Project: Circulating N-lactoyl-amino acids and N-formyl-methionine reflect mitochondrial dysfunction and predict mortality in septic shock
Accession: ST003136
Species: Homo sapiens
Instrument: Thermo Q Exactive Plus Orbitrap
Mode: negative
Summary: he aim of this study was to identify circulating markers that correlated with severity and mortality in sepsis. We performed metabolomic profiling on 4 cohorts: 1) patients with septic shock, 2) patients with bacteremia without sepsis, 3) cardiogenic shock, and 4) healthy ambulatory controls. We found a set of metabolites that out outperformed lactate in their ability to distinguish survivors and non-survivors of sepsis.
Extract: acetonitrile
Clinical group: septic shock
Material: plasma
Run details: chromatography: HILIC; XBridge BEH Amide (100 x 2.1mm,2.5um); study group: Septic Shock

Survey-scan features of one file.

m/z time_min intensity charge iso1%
350.045 5.97 2.3e5 - -
432.048 5.97 2.1e5 - -
172.033 5.97 2.1e5 - -
86.025 5.97 1.6e5 - -
141.037 5.99 8.5e5 - -
131.046 5.99 7.4e5 - -
211.030 5.99 3.7e5 - -
295.052 5.99 2.8e5 - -
141.046 5.99 2.6e5 - -
377.055 5.99 2.4e5 - -
74.025 5.99 2.0e5 - -
213.049 6.01 7.8e5 - -
886.467 6.01 1.2e5 - -
275.038 6.03 2.1e5 - -
193.035 6.05 5.7e5 - -
118.041 6.05 2.2e5 - -
113.036 6.05 1.2e5 - -
286.974 6.07 2.3e5 - -
108.007 6.07 2.3e5 - -
598.955 6.09 3.7e5 - -
228.049 6.09 3.1e5 - -
950.926 6.09 3.0e5 - -
140.897 6.09 2.5e5 - -
90.019 6.09 1.6e5 - -
449.108 6.11 8.2e5 - -
256.091 6.11 6.5e5 - -
455.129 6.11 6.4e5 - -
429.023 6.11 3.3e5 - -
96.009 6.11 1.5e5 - -
450.980 6.13 9.0e5 - -
532.983 6.13 8.7e5 - -
411.991 6.13 6.2e5 1 36
774.942 6.13 4.2e5 - -
483.133 6.13 3.6e5 - -
676.993 6.13 3.0e5 - -
223.133 6.13 2.8e5 - -
741.956 6.13 2.6e5 - -
263.020 6.13 2.3e5 - -
722.460 6.13 2.0e5 - -
672.971 6.13 1.5e5 - -
131.035 6.13 1.3e5 - -
594.990 6.15 6.4e5 2 41
803.962 6.15 6.3e5 - -
141.042 6.15 5.9e5 - -
873.984 6.15 5.4e5 - -
920.045 6.15 5.0e5 - -
341.109 6.15 4.6e5 - -
669.479 6.15 4.1e5 - -
545.973 6.15 3.9e5 - -
304.847 6.15 3.7e5 - -
647.972 6.15 3.7e5 2 44
879.546 6.15 3.0e5 - -
73.002 6.15 3.0e5 - -
371.015 6.15 2.4e5 - -
386.774 6.15 2.1e5 - -
770.976 6.15 2.0e5 - -
117.259 6.15 1.9e5 - -
124.998 6.15 1.8e5 - -
272.013 6.15 1.7e5 - -
82.114 6.15 1.5e5 - -
628.478 6.16 4.6e5 - -
141.935 6.16 3.8e5 - -
729.976 6.16 2.4e5 - -
698.999 6.16 2.3e5 - -
967.965 6.16 2.3e5 - -
966.959 6.16 2.1e5 - -
590.967 6.16 1.8e5 - -
554.490 6.16 1.4e5 - -
832.984 6.18 7.6e5 - -
76.257 6.18 4.7e5 - -
927.970 6.18 3.0e5 - -
932.027 6.18 2.7e5 2 67
247.985 6.18 2.5e5 - -
512.986 6.18 2.4e5 - -
140.009 6.18 2.2e5 - -
686.519 6.18 1.9e5 - -
183.064 6.18 1.8e5 - -
362.981 6.18 1.7e5 - -
768.021 6.20 5.7e5 - -
553.988 6.20 4.5e5 - -
97.027 6.20 4.2e5 - -
565.969 6.20 3.8e5 - -
308.031 6.20 3.7e5 - -
833.485 6.20 3.4e5 - -
804.464 6.20 1.8e5 - -
985.008 6.22 9.2e5 - -
70.340 6.22 7.9e5 - -
533.992 6.22 6.2e5 2 42
635.992 6.22 5.6e5 - -
809.022 6.22 4.8e5 - -
727.020 6.22 4.7e5 - -
537.017 6.22 4.6e5 - -
688.973 6.22 4.4e5 - -
575.496 6.22 4.3e5 - -
79.451 6.22 4.0e5 - -
616.020 6.22 3.9e5 - -
885.965 6.22 3.8e5 - -
386.993 6.22 3.6e5 - -
914.986 6.22 3.5e5 - -
780.502 6.22 3.0e5 - -
504.971 6.22 2.6e5 - -
897.947 6.22 2.5e5 - -
354.016 6.22 2.1e5 - -
636.044 6.22 2.1e5 - -
763.462 6.22 1.8e5 - -
961.047 6.24 9.3e5 - -
739.501 6.24 7.9e5 2 118
778.992 6.24 7.9e5 - -
717.044 6.24 7.6e5 - -
657.498 6.24 7.4e5 - -
127.997 6.24 7.4e5 - -
862.002 6.24 7.1e5 - -
698.500 6.24 5.7e5 - -
710.481 6.24 5.5e5 - -
891.027 6.24 5.3e5 - -
860.995 6.24 4.4e5 - -
553.013 6.24 4.0e5 - -
884.956 6.24 3.3e5 - -
673.028 6.24 2.5e5 - -
850.527 6.24 2.4e5 - -
289.012 6.24 2.3e5 - -
815.943 6.24 2.1e5 - -
838.543 6.24 2.0e5 - -
222.984 6.24 1.9e5 - -
401.130 6.26 5.3e5 - -
606.971 6.26 4.3e5 - -
413.171 6.26 4.2e5 - -
81.991 6.26 3.3e5 - -
126.006 6.26 2.0e5 - -
328.000 6.26 2.0e5 - -
108.007 6.26 1.8e5 - -
368.977 6.28 7.3e5 - -
221.067 6.28 3.3e5 - -
215.033 6.30 8.9e5 - -
204.971 6.30 8.2e5 - -
286.974 6.30 6.5e5 - -
87.009 6.30 5.6e5 - -
117.019 6.30 4.9e5 - -
164.978 6.30 3.7e5 - -
118.051 6.30 2.8e5 - -
131.035 6.30 2.2e5 - -
80.012 6.30 2.0e5 - -
127.051 6.30 1.9e5 - -
71.014 6.30 1.9e5 - -
104.036 6.30 1.7e5 - -
663.047 6.30 1.4e5 - -
143.035 6.30 1.2e5 - -
262.955 6.30 1.1e5 - -
76.032 6.30 6.2e4 - -
581.044 6.32 5.7e5 1 31
165.040 6.32 5.7e5 - -
140.962 6.32 5.1e5 - -
671.077 6.32 4.6e5 - -
347.003 6.32 4.5e5 - -
131.046 6.32 3.1e5 - -
146.046 6.32 3.0e5 - -
457.031 6.32 2.4e5 - -
539.033 6.32 2.4e5 - -
88.041 6.32 2.1e5 - -
113.024 6.32 1.6e5 - -
605.005 6.32 1.5e5 - -
158.939 6.32 1.3e5 - -
93.010 6.32 1.1e5 - -
733.052 6.32 9.0e4 - -
357.029 6.32 8.8e4 - -
515.015 6.32 8.5e4 - -
247.094 6.32 5.7e4 - -
562.995 6.32 5.4e4 - -
710.970 6.32 5.4e4 - -
106.059 6.32 4.0e4 - -
191.056 6.32 3.8e4 - -
147.030 6.34 7.5e5 - -
627.113 6.34 7.3e5 1 41
173.009 6.34 7.2e5 - -
649.095 6.34 7.0e5 1 48
129.019 6.34 5.8e5 - -
132.030 6.34 3.5e5 - -
693.059 6.34 3.4e5 - -
115.004 6.34 2.9e5 - -
395.056 6.34 2.8e5 - -
135.027 6.34 2.8e5 - -
166.984 6.34 2.6e5 - -
351.009 6.34 2.4e5 - -
240.001 6.34 2.4e5 - -
117.016 6.34 2.2e5 - -
431.023 6.34 2.2e5 - -
261.073 6.34 1.7e5 - -
201.025 6.34 1.6e5 - -
128.035 6.34 1.3e5 - -
78.265 6.34 1.1e5 - -
177.040 6.34 1.0e5 - -
167.044 6.34 9.8e4 - -
293.176 6.34 9.8e4 - -
149.045 6.34 6.3e4 - -
141.012 6.36 8.3e5 - -
119.035 6.36 8.0e5 - -
111.009 6.36 1.7e5 - -
271.141 6.36 1.4e5 - -
389.126 6.36 1.4e5 - -
86.025 6.36 9.8e4 - -
